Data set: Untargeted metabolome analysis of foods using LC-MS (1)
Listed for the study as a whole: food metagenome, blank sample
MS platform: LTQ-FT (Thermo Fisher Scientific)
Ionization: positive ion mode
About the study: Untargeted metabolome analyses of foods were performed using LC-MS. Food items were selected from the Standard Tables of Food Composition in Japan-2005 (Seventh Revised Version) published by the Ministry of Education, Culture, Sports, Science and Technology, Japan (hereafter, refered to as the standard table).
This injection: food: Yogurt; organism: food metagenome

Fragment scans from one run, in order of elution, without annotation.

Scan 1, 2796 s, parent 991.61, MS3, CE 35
strong (>30%): 292.9872 299.0048 356.3979 708.6361 862.0985 887.6110 894.6832 914.7913 963.2928 966.7396

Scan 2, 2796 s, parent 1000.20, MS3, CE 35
strong (>30%): 843.5311 963.3550
medium (5-30%): 357.0893 978.7842

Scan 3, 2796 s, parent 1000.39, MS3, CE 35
strong (>30%): 954.0375 963.3392
medium (5-30%): 280.3836 484.4637 617.5420 781.6621 795.9292 895.0464 977.8544 987.2710

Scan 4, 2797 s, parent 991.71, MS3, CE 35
strong (>30%): 804.0040 935.1384 958.9395 963.0925
medium (5-30%): 706.9636 801.0917 819.4893 936.9030 946.2512 974.8207

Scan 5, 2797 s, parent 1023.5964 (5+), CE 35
strong (>30%): 1911.7716 1938.1100 1942.3466 1955.2502 1961.2291 1970.4840 1991.1320
medium (5-30%): 1887.1779 1956.4973 1997.8070

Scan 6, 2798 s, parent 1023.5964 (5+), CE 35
strong (>30%): 991.7301 1000.2279 1094.0728 1169.2015 1939.6571 1992.5344 1995.0201
medium (5-30%): 977.8167 1005.9165 1218.7917

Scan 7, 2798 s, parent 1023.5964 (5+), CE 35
strong (>30%): 914.4258 991.5709 1000.2471 1005.8936 1093.9719 1169.3350 1218.8572 1221.8145 1340.9415 1991.5374

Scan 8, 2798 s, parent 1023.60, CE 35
strong (>30%): 995.6677
medium (5-30%): 732.5761 758.8561 793.7927 824.3455 956.5073 970.4587 976.4655 1001.3585 1005.5729

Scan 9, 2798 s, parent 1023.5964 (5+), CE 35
strong (>30%): 914.4714 991.7081 1000.3508 1005.9711 1055.1204 1094.1814 1169.4391 1218.8239 1221.9907 1952.7765

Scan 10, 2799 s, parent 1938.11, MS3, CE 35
strong (>30%): 1848.8054 1917.6445 1918.3884 1920.3047 1929.2502
medium (5-30%): 520.6002 1659.0820 1827.0342 1852.9524 1856.8750

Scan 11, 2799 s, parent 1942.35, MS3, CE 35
strong (>30%): 1821.0774 1861.2402 1874.5442 1913.0720 1924.5671 1926.0039 1937.4819
medium (5-30%): 1545.1011 1921.1418 1926.7185

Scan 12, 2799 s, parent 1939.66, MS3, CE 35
strong (>30%): 1842.5081 1861.3342 1910.2729 1918.4148 1923.3386 1926.1707 1931.5862
medium (5-30%): 1888.9514 1896.8057 1917.0413

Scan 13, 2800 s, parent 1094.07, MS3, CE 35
strong (>30%): 819.8615 847.6869 1039.6252 1065.6594
medium (5-30%): 579.6199 719.7017 943.3662 966.9121 1042.0195 1076.4358

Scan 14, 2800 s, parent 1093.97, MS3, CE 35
strong (>30%): 437.0400 719.2714 819.4988 848.4143 977.8878 991.4797 995.7753 1040.6616 1078.7808
medium (5-30%): 581.7341

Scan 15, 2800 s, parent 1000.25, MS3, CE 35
strong (>30%): 776.5465 921.8508 922.7418 977.8145
medium (5-30%): 627.3036

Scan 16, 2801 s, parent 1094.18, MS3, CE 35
strong (>30%): 898.4249 976.7864 995.3826 1000.3728 1003.2178 1041.0464 1045.5115 1078.7234
medium (5-30%): 410.2860 949.8383

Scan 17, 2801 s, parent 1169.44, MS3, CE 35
strong (>30%): 729.2576 811.5964 1020.7103 1021.7881 1094.1650 1098.2456 1108.9348 1133.1711
medium (5-30%): 654.6882 742.7596

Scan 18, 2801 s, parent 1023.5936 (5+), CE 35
strong (>30%): 991.6660 1000.2067 1005.7283 1094.0107 1169.2307 1218.7031 1221.7081 1958.5037 1970.2791 1986.9818

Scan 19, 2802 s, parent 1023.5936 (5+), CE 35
strong (>30%): 977.6658 991.6680 1000.1647 1005.8606 1078.7253 1093.9910 1169.2635 1218.8169 1221.7810 1947.5408

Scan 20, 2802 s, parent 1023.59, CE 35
strong (>30%): 544.3770 770.3431 791.4205 842.1511 896.9200 930.3446 952.6473 994.8276 1002.7982 1005.6249

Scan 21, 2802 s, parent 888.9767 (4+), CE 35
strong (>30%): 834.6623 1047.1677 1080.7883 1084.8395 1118.5474
medium (5-30%): 941.9897 1013.4690 1074.8458 1109.1475 1112.4502

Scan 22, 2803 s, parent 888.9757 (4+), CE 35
strong (>30%): 834.8099 1047.3114 1080.8408 1118.6694
medium (5-30%): 975.2735 1013.6599 1074.8499 1084.9529 1109.3368 1112.6635

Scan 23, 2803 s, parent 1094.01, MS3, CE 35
strong (>30%): 701.8652 1041.1152
medium (5-30%): 719.9074 757.5839 960.6560

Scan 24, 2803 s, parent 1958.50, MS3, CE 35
strong (>30%): 1907.2087 1919.5789 1923.9324 1928.9229 1935.7385 1944.3313 1949.1899
medium (5-30%): 1913.2017 1917.8867 1934.3640

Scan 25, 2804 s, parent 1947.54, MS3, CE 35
strong (>30%): 1858.1851 1912.1858
medium (5-30%): 1911.3987 1917.4592 1928.2195 1930.4768 1931.7476 1937.3713 1938.6079 1944.8167

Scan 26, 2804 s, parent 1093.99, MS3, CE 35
strong (>30%): 467.3819 566.7633 682.0211 719.7986 817.7607 848.4648 853.3411 995.7328 1078.2275
medium (5-30%): 926.8606

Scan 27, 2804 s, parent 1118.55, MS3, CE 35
strong (>30%): 886.4762 1004.5858 1013.8987 1023.7402 1024.3987 1078.9214
medium (5-30%): 788.8226 799.9568 1047.4927 1093.4268

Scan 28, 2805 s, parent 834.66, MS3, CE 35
strong (>30%): 314.3562 489.7750 503.2743 550.1790 559.9600 756.3878 777.6346 780.4058 804.7828 817.1912

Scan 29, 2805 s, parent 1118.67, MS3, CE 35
strong (>30%): 886.4729 952.7695 975.3529 1005.0164 1014.2549 1047.0763 1078.7151
medium (5-30%): 641.8156 944.2493 1004.2323

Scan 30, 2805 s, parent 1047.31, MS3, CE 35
strong (>30%): 899.1582 922.5159 942.8173 975.2070
medium (5-30%): 786.8467 809.4664 870.5813 936.0345 953.4342 969.5438

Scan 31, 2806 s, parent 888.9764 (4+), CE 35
strong (>30%): 834.7684 1047.2106 1080.9185 1118.6548
medium (5-30%): 1013.9653 1074.8494 1084.9161 1109.4354 1112.6489 1998.1324

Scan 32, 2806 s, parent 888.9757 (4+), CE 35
strong (>30%): 834.7368 1047.1476 1080.8461 1118.5262
medium (5-30%): 1013.5899 1074.8777 1084.8223 1112.6061 1976.0470 1992.1149

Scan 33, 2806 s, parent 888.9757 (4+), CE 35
strong (>30%): 834.8386 1047.3563 1118.7646
medium (5-30%): 1013.7570 1074.9602 1080.8933 1085.0908 1109.4312 1112.7562 1929.3347

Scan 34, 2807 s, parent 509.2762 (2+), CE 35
strong (>30%): 378.1623 434.6944 443.6890 640.4660 700.3450 886.4565
medium (5-30%): 333.1711 475.2397 543.2881 787.4771

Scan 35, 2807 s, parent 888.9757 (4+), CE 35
strong (>30%): 1965.8444 1977.5284 1984.6898
medium (5-30%): 834.6515 1013.4803 1047.1489 1080.7095 1118.3159 1910.8368 1969.3962

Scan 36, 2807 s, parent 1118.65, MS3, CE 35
strong (>30%): 953.0791 975.0502 1004.3066 1014.3096 1023.5281
medium (5-30%): 886.4592 913.1948 944.0016 976.5535 1046.8544

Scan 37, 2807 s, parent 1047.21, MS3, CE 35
strong (>30%): 942.7734 974.9868
medium (5-30%): 573.6074 672.4214 810.5804 886.5824 922.6130 969.5428 975.7717 1009.0201

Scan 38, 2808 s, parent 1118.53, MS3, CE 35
strong (>30%): 886.6781 975.2057 1004.7917 1013.6804 1014.3275 1046.5264
medium (5-30%): 953.1533 1032.4678 1047.3417 1086.4750

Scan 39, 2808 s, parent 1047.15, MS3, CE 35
strong (>30%): 905.0847 942.7914 975.0706 976.7170 1007.7197
medium (5-30%): 314.1197 792.2924 933.2556 1001.3218 1007.1089

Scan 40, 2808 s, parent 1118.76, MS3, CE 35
strong (>30%): 944.1161 953.0304 975.1501 1004.6478 1005.5078 1014.2583 1014.9097 1031.8528 1046.8439 1098.0353

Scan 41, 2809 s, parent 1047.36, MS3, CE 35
strong (>30%): 922.3385 942.5751 943.2921 975.3300
medium (5-30%): 672.4533 886.6918 976.4965 1003.4121 1007.9905 1021.3773

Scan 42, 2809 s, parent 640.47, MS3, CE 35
strong (>30%): 481.3935 491.2969 509.3818 622.5865
medium (5-30%): 323.2716 392.3592 410.4321 479.2405 527.4821 543.3098

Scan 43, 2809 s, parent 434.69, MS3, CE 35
strong (>30%): 385.1860
medium (5-30%): 231.0568 323.1480 369.1591 392.3314 412.2964 420.6423 426.4028
weak (<5%): 379.0809 400.6009

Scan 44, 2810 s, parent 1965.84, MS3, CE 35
strong (>30%): 1688.5908 1871.9053 1940.8401
medium (5-30%): 1782.2034 1895.9958 1921.1252 1926.8574 1934.5261 1945.9507 1960.5969

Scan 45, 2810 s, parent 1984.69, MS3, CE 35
strong (>30%): 1868.0439 1974.3342
medium (5-30%): 1764.0417 1904.8240 1918.9319 1929.2576 1930.9001 1945.0908 1968.6714 1972.4316

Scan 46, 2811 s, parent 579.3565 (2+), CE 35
strong (>30%): 470.3732 506.4454 688.4225 898.5714 1011.6202
medium (5-30%): 260.0948 478.3076 570.5329 680.4744 1012.7251

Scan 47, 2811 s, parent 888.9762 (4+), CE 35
strong (>30%): 834.7010 1047.2234 1080.9165 1118.4934
medium (5-30%): 1013.4976 1074.8473 1084.8125 1112.5813 1911.5730 1976.9926

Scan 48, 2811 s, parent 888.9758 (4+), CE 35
strong (>30%): 834.8869 1047.3068 1118.6328
medium (5-30%): 830.2114 1013.6636 1074.9235 1080.5554 1081.1978 1084.9539 1942.5887

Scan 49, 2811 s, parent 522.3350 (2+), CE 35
strong (>30%): 470.3195 574.3793 784.5436 897.6074
medium (5-30%): 260.1767 364.3641 449.3463 513.5427 680.5030 898.7471

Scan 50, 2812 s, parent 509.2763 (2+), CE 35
strong (>30%): 378.1725 434.7012 443.6791 640.4645 700.3176 886.4418
medium (5-30%): 333.1284 475.2842 500.3246 543.4299

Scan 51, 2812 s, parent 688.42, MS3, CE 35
strong (>30%): 478.2750 660.5472 670.5861 671.4815
medium (5-30%): 364.3113 365.3703 438.3303 461.3713 546.3738 575.4638

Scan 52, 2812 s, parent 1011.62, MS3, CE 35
strong (>30%): 801.5916 898.6295 983.5952 993.6295 994.7201
medium (5-30%): 534.3730 688.4998 784.5481 966.7189 976.7043

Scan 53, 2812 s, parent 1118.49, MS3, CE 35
strong (>30%): 573.5726 651.5919 886.5865 953.1847 969.3822 1005.0874 1008.7825 1014.2017 1014.9730 1027.7070

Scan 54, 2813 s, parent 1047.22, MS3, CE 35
strong (>30%): 886.4408 922.4387 931.3121 942.9767 974.8251 1009.6936 1019.8757
medium (5-30%): 314.3419 905.7603 1014.5037

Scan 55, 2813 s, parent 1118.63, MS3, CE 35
strong (>30%): 1008.6161 1014.0459 1047.3630
medium (5-30%): 869.1765 886.4570 935.9884 975.3848 997.5500 1078.6162 1086.7881

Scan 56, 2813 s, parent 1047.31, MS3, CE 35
strong (>30%): 314.3141 936.7878 942.9246 974.8914 975.8936 1026.6655
medium (5-30%): 873.3208 922.5913 960.4969 1008.1232

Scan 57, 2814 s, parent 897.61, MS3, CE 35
strong (>30%): 687.5433 784.5145 869.5997 879.6910
medium (5-30%): 461.4346 534.4406 574.5165 647.4980 659.6627 768.6539

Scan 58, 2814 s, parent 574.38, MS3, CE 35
strong (>30%): 364.4152 461.4021 505.2083 546.5723 556.5052
medium (5-30%): 251.0933 324.1929 341.2618 432.4246 489.3750

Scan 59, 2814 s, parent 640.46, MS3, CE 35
strong (>30%): 491.3377 509.2991 622.3636
medium (5-30%): 323.1880 392.1335 410.3911 463.3926 479.5041 481.3073 543.4695

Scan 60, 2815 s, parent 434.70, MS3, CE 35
strong (>30%): 385.2365
medium (5-30%): 199.2028 230.8375 323.3947 369.1969 379.4025 380.3159 386.5884 399.1496 420.7797
